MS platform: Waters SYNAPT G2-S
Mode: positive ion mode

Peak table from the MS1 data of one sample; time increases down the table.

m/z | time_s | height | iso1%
137.108 | 498 | 1.6e2 | -
241.178 | 502 | 2.1e3 | -
249.183 | 502 | 8.9e2 | -
140.996 | 502 | 4.6e2 | -
268.300 | 502 | 4.3e2 | -
134.070 | 502 | 4.1e2 | -
271.188 | 502 | 3.6e2 | -
235.205 | 502 | 3.3e2 | -
302.077 | 502 | 2.0e2 | -
286.310 | 506 | 2.0e3 | -
385.179 | 506 | 6.9e2 | -
143.982 | 506 | 4.9e2 | -
119.957 | 506 | 2.5e2 | -
104.071 | 506 | 2.0e2 | -
337.323 | 506 | 1.6e2 | -
117.960 | 511 | 1.4e3 | -
213.109 | 511 | 3.2e2 | -
245.100 | 511 | 2.8e2 | -
145.981 | 511 | 2.1e2 | -
573.338 | 514 | 1.2e3 | -
126.960 | 514 | 1.0e3 | -
100.511 | 514 | 8.9e2 | -
243.884 | 514 | 7.6e2 | -
405.172 | 514 | 2.9e2 | -
284.813 | 514 | 2.8e2 | -
133.064 | 517 | 1.3e3 | -
165.991 | 517 | 7.9e2 | -
102.955 | 517 | 6.7e2 | -
263.199 | 517 | 6.2e2 | -
257.137 | 517 | 3.7e2 | -
667.405 | 526 | 1.8e3 | -
638.384 | 526 | 1.2e3 | -
313.235 | 526 | 1.0e3 | -
713.420 | 526 | 8.8e2 | -
615.345 | 530 | 2.0e3 | -
591.323 | 530 | 1.3e3 | -
133.086 | 530 | 8.9e2 | -
143.960 | 530 | 6.2e2 | -
149.023 | 534 | 1.7e3 | -
277.215 | 534 | 9.0e2 | -
319.225 | 534 | 6.0e2 | -
590.668 | 539 | 5.4e2 | -
132.056 | 542 | 3.5e2 | -
283.225 | 546 | 1.7e3 | -
327.250 | 546 | 1.1e3 | -
321.240 | 546 | 9.5e2 | -
126.961 | 546 | 7.2e2 | -
265.253 | 546 | 6.5e2 | -
220.111 | 546 | 5.9e2 | -
757.456 | 546 | 4.8e2 | -
550.430 | 551 | 1.8e3 | 39
345.238 | 551 | 1.5e3 | -
623.389 | 551 | 9.2e2 | -
350.266 | 554 | 1.5e3 | -
619.440 | 554 | 1.1e3 | -
369.351 | 554 | 9.3e2 | -
448.273 | 554 | 6.9e2 | -
156.043 | 554 | 5.4e2 | -
145.104 | 554 | 3.7e2 | -
399.214 | 559 | 1.2e3 | 27
309.204 | 559 | 8.7e2 | -
307.223 | 559 | 5.1e2 | -
313.235 | 559 | 4.3e2 | -
577.248 | 559 | 3.5e2 | -
141.067 | 559 | 3.2e2 | -
305.246 | 562 | 1.2e3 | -
284.813 | 562 | 6.2e2 | -
160.097 | 562 | 4.5e2 | -
362.763 | 562 | 4.3e2 | -
421.231 | 562 | 4.2e2 | -
335.220 | 562 | 3.7e2 | -
575.412 | 562 | 3.3e2 | -
489.312 | 562 | 2.9e2 | -
241.176 | 562 | 2.4e2 | -
492.299 | 567 | 1.6e3 | -
535.325 | 567 | 1.5e3 | -
327.100 | 567 | 1.4e3 | -
343.131 | 567 | 1.0e3 | -
236.167 | 567 | 8.9e2 | -
332.331 | 567 | 8.7e2 | -
213.146 | 567 | 8.5e2 | -
579.349 | 567 | 7.5e2 | -
229.068 | 567 | 5.7e2 | -
497.395 | 567 | 5.5e2 | -
243.123 | 567 | 5.3e2 | -
174.090 | 567 | 4.9e2 | -
195.122 | 567 | 4.8e2 | -
245.881 | 567 | 4.5e2 | -
343.172 | 567 | 4.4e2 | -
242.848 | 567 | 3.9e2 | -
153.067 | 567 | 3.5e2 | -
247.165 | 567 | 3.3e2 | -
136.088 | 567 | 3.3e2 | -
447.271 | 571 | 2.0e3 | -
427.246 | 571 | 1.8e3 | 32
705.130 | 571 | 1.1e3 | 41
136.022 | 571 | 5.7e2 | -
449.198 | 571 | 4.9e2 | -
162.112 | 571 | 4.7e2 | -
399.247 | 571 | 4.2e2 | -
413.291 | 571 | 3.9e2 | -
258.821 | 571 | 3.7e2 | -
493.224 | 571 | 3.4e2 | -
171.150 | 574 | 1.9e3 | -
114.067 | 574 | 1.7e3 | -
445.169 | 574 | 9.4e2 | -
684.200 | 574 | 9.2e2 | 38
319.261 | 574 | 7.4e2 | -
389.208 | 574 | 7.3e2 | -
351.252 | 574 | 7.1e2 | -
207.111 | 574 | 6.7e2 | -
398.242 | 574 | 5.7e2 | -
359.106 | 574 | 5.3e2 | -
136.049 | 574 | 5.3e2 | -
706.128 | 574 | 4.4e2 | -
304.300 | 574 | 4.2e2 | -
192.114 | 574 | 3.4e2 | -
338.341 | 574 | 3.0e2 | -
591.383 | 574 | 2.6e2 | -
709.320 | 574 | 2.3e2 | -
383.277 | 579 | 1.9e3 | -
339.250 | 579 | 1.2e3 | -
373.233 | 579 | 8.7e2 | -
368.776 | 579 | 7.6e2 | 31
207.110 | 579 | 5.9e2 | -
336.837 | 579 | 5.9e2 | -
300.788 | 579 | 5.6e2 | -
595.347 | 579 | 4.8e2 | -
533.220 | 579 | 4.6e2 | -
252.877 | 579 | 4.5e2 | -
347.131 | 579 | 3.9e2 | -
185.889 | 579 | 3.6e2 | -
350.251 | 579 | 3.4e2 | -
107.060 | 579 | 3.2e2 | -
187.145 | 579 | 2.6e2 | -
269.209 | 579 | 2.6e2 | -
221.116 | 579 | 2.1e2 | -
200.863 | 582 | 1.8e3 | 14
216.837 | 582 | 1.3e3 | -
182.058 | 582 | 1.0e3 | -
427.303 | 582 | 7.8e2 | -
268.850 | 582 | 6.8e2 | -
333.277 | 582 | 5.5e2 | -
104.071 | 582 | 3.9e2 | -
316.762 | 582 | 3.8e2 | -
621.273 | 582 | 3.8e2 | -
489.192 | 582 | 3.5e2 | -
572.743 | 582 | 3.1e2 | -
270.280 | 587 | 2.0e3 | -
282.279 | 587 | 1.5e3 | -
369.261 | 587 | 1.3e3 | -
471.329 | 587 | 8.7e2 | -
284.294 | 587 | 8.3e2 | -
224.030 | 587 | 6.1e2 | -
239.089 | 587 | 4.6e2 | -
234.894 | 587 | 4.3e2 | -
174.102 | 587 | 3.9e2 | -
285.131 | 587 | 3.8e2 | -
178.123 | 587 | 3.7e2 | -
540.799 | 587 | 2.8e2 | -
120.081 | 587 | 2.6e2 | -
192.138 | 587 | 2.4e2 | -
171.063 | 587 | 2.1e2 | -
353.265 | 591 | 1.1e3 | -
250.179 | 591 | 7.0e2 | -
231.123 | 591 | 4.0e2 | -
145.105 | 591 | 4.0e2 | -
352.801 | 591 | 4.0e2 | -
384.750 | 591 | 3.2e2 | -
151.087 | 591 | 3.2e2 | -
637.247 | 591 | 2.9e2 | -
218.836 | 591 | 2.9e2 | -
165.102 | 591 | 2.9e2 | -
261.131 | 595 | 9.8e2 | -
331.210 | 595 | 6.2e2 | -
232.811 | 595 | 5.1e2 | -
258.280 | 595 | 5.0e2 | -
227.126 | 595 | 4.7e2 | -
108.081 | 595 | 4.3e2 | -
271.156 | 595 | 4.1e2 | -
376.260 | 595 | 3.9e2 | -
361.234 | 595 | 3.6e2 | -
362.149 | 595 | 3.6e2 | -
320.863 | 595 | 3.4e2 | -
259.080 | 595 | 3.2e2 | -
556.767 | 595 | 3.1e2 | -
420.885 | 595 | 3.0e2 | -
333.334 | 595 | 2.2e2 | -
349.270 | 595 | 2.1e2 | -
245.100 | 599 | 1.0e3 | -
201.074 | 599 | 9.9e2 | -
284.824 | 599 | 5.6e2 | -
114.092 | 599 | 4.2e2 | -
333.154 | 599 | 4.1e2 | -
229.105 | 599 | 4.1e2 | -
429.295 | 599 | 4.1e2 | -
406.174 | 599 | 2.9e2 | -
199.181 | 602 | 1.4e3 | -
110.072 | 602 | 8.6e2 | -
163.099 | 602 | 6.4e2 | -
271.188 | 602 | 6.3e2 | -
333.150 | 602 | 5.0e2 | -
347.293 | 602 | 4.4e2 | -
377.209 | 602 | 4.3e2 | -
103.076 | 602 | 4.1e2 | -
352.812 | 602 | 3.9e2 | -
216.921 | 602 | 3.7e2 | -
179.118 | 602 | 3.5e2 | -
206.877 | 602 | 3.1e2 | -
217.145 | 602 | 2.4e2 | -
301.075 | 607 | 1.8e3 | -
166.085 | 607 | 1.7e3 | -
337.106 | 607 | 1.1e3 | -
318.122 | 607 | 5.6e2 | -
303.106 | 607 | 4.7e2 | -
305.157 | 607 | 4.0e2 | -
167.090 | 607 | 3.8e2 | -
274.171 | 607 | 3.7e2 | -
336.128 | 607 | 3.6e2 | -
141.102 | 607 | 2.8e2 | -
733.537 | 607 | 2.2e2 | -
187.126 | 611 | 1.3e3 | -
179.064 | 611 | 1.2e3 | -
261.110 | 611 | 1.0e3 | -
230.144 | 611 | 9.0e2 | -
218.109 | 611 | 6.3e2 | -
315.178 | 611 | 6.3e2 | -
149.108 | 611 | 5.4e2 | -
193.133 | 611 | 4.3e2 | -
174.083 | 611 | 4.1e2 | -
167.081 | 611 | 3.7e2 | -
126.078 | 611 | 3.2e2 | -
391.155 | 611 | 2.6e2 | -
122.072 | 611 | 2.4e2 | -
401.139 | 611 | 2.4e2 | -
138.091 | 611 | 2.4e2 | -
220.145 | 611 | 1.7e2 | -
174.128 | 615 | 9.8e2 | -
222.850 | 615 | 2.9e2 | -
317.050 | 615 | 2.2e2 | -
339.287 | 619 | 1.4e3 | -
230.248 | 619 | 7.0e2 | -
294.939 | 619 | 3.2e2 | -
327.382 | 619 | 2.6e2 | -
133.076 | 619 | 2.6e2 | -
565.234 | 619 | 2.6e2 | -
132.081 | 619 | 2.4e2 | -
608.787 | 619 | 1.9e2 | -
219.124 | 619 | 1.6e2 | -
361.147 | 623 | 1.6e3 | -
405.173 | 623 | 1.1e3 | -
257.136 | 623 | 9.8e2 | -
582.860 | 623 | 5.8e2 | -
318.126 | 623 | 5.6e2 | -
247.167 | 623 | 4.3e2 | -
190.134 | 623 | 3.8e2 | -
350.255 | 623 | 3.5e2 | -
609.260 | 623 | 3.1e2 | -
191.128 | 623 | 2.7e2 | -
380.898 | 623 | 2.5e2 | -
249.048 | 623 | 2.5e2 | -
593.226 | 623 | 2.5e2 | -
489.198 | 623 | 2.4e2 | -
289.152 | 623 | 2.3e2 | -
150.976 | 623 | 2.0e2 | -
376.218 | 627 | 4.2e2 | -
396.872 | 627 | 3.7e2 | -
151.088 | 627 | 3.5e2 | -
136.048 | 627 | 3.5e2 | -
204.150 | 627 | 3.4e2 | -
464.858 | 627 | 3.3e2 | -
465.172 | 627 | 3.3e2 | -
623.287 | 627 | 2.3e2 | -
338.284 | 630 | 1.6e3 | -
524.359 | 630 | 1.1e3 | -
430.913 | 630 | 8.4e2 | -
178.134 | 630 | 5.5e2 | -
220.115 | 630 | 5.1e2 | -
147.092 | 630 | 4.0e2 | -
168.113 | 630 | 3.5e2 | -
672.763 | 630 | 3.0e2 | -
429.320 | 630 | 2.9e2 | -
313.165 | 630 | 2.8e2 | -
549.195 | 630 | 2.8e2 | -
174.103 | 630 | 2.7e2 | -
566.890 | 630 | 2.6e2 | -
802.802 | 630 | 2.5e2 | -
261.073 | 630 | 1.8e2 | -
378.900 | 635 | 1.9e3 | -
233.082 | 635 | 4.2e2 | -
536.166 | 635 | 3.0e2 | -
194.130 | 635 | 3.0e2 | -
761.565 | 635 | 2.6e2 | -
400.818 | 635 | 2.3e2 | -
444.244 | 635 | 2.3e2 | -
642.819 | 635 | 2.0e2 | -
162.103 | 638 | 1.1e3 | -
176.119 | 638 | 6.3e2 | -
139.098 | 638 | 6.0e2 | -
436.858 | 638 | 6.0e2 | -
834.747 | 638 | 4.2e2 | -
352.898 | 638 | 3.3e2 | -
175.098 | 638 | 3.1e2 | -
303.102 | 638 | 3.0e2 | -
650.850 | 638 | 2.9e2 | -
505.168 | 638 | 2.8e2 | -
165.049 | 638 | 2.5e2 | -
370.868 | 638 | 2.2e2 | -
130.066 | 643 | 4.8e2 | -
195.124 | 643 | 3.9e2 | -
178.098 | 643 | 3.4e2 | -
259.151 | 643 | 2.7e2 | -
126.067 | 643 | 2.4e2 | -
141.067 | 643 | 2.1e2 | -
184.113 | 643 | 2.0e2 | -
221.115 | 643 | 1.5e2 | -
158.097 | 647 | 8.5e2 | -
163.123 | 647 | 3.8e2 | -
124.076 | 647 | 3.0e2 | -
550.630 | 647 | 2.9e2 | -
640.214 | 651 | 1.0e3 | -
100.076 | 651 | 3.3e2 | -
181.112 | 651 | 3.0e2 | -
273.132 | 651 | 2.9e2 | -
256.264 | 651 | 2.6e2 | -
258.140 | 651 | 2.0e2 | -
138.055 | 651 | 2.0e2 | -
621.272 | 651 | 1.9e2 | -
359.207 | 651 | 1.9e2 | -
185.115 | 655 | 8.0e2 | -
301.162 | 655 | 6.6e2 | -
187.095 | 655 | 5.3e2 | -
343.174 | 655 | 3.2e2 | -
313.161 | 655 | 3.0e2 | -
786.823 | 655 | 3.0e2 | -
126.086 | 655 | 2.6e2 | -
572.834 | 655 | 2.3e2 | -
313.233 | 655 | 2.2e2 | -
582.402 | 658 | 9.5e2 | -
698.765 | 658 | 2.7e2 | -
192.150 | 658 | 2.5e2 | -
136.076 | 658 | 2.4e2 | -
386.843 | 658 | 2.0e2 | -
166.950 | 658 | 1.9e2 | -
139.087 | 663 | 5.2e2 | -
509.199 | 663 | 4.2e2 | -
148.112 | 663 | 3.4e2 | -
259.115 | 663 | 3.2e2 | -
241.176 | 663 | 2.6e2 | -
705.131 | 663 | 2.1e2 | -
286.952 | 663 | 2.0e2 | -
273.167 | 666 | 1.8e3 | -
243.121 | 666 | 8.3e2 | -
666.824 | 666 | 6.2e2 | -
368.424 | 666 | 2.7e2 | -
448.886 | 666 | 2.5e2 | -
327.228 | 666 | 2.1e2 | -
383.126 | 671 | 1.3e3 | -
187.126 | 671 | 1.0e3 | -
285.204 | 671 | 4.0e2 | -
164.144 | 671 | 3.0e2 | -
122.072 | 671 | 2.9e2 | -
480.834 | 671 | 2.8e2 | -
259.154 | 671 | 2.5e2 | -
504.845 | 671 | 2.3e2 | -
243.929 | 671 | 2.1e2 | -
367.152 | 674 | 1.1e3 | -
399.099 | 674 | 4.1e2 | -
231.123 | 674 | 4.0e2 | -
153.066 | 674 | 3.1e2 | -
559.094 | 674 | 2.7e2 | -
177.103 | 674 | 2.5e2 | -
188.130 | 674 | 2.5e2 | -
520.822 | 674 | 2.4e2 | -
393.151 | 674 | 1.4e2 | -
136.113 | 679 | 6.8e2 | -
151.123 | 679 | 4.7e2 | -
533.219 | 679 | 3.1e2 | -
274.173 | 679 | 2.8e2 | -
207.125 | 679 | 2.7e2 | -
177.138 | 679 | 2.6e2 | -
400.219 | 679 | 2.0e2 | -
663.452 | 683 | 1.5e3 | -
682.792 | 683 | 5.7e2 | -
192.139 | 683 | 2.7e2 | -
195.121 | 683 | 2.0e2 | -
150.092 | 683 | 1.9e2 | -
109.077 | 686 | 7.5e2 | -
402.358 | 686 | 4.1e2 | -
530.842 | 686 | 3.6e2 | -
124.076 | 686 | 3.6e2 | -
558.096 | 686 | 3.1e2 | -
639.262 | 686 | 2.3e2 | -
231.099 | 686 | 2.2e2 | -
329.193 | 686 | 2.0e2 | -
549.192 | 686 | 2.0e2 | -
173.109 | 686 | 2.0e2 | -
179.129 | 691 | 3.1e2 | -
565.236 | 691 | 3.0e2 | -
155.155 | 691 | 2.8e2 | -
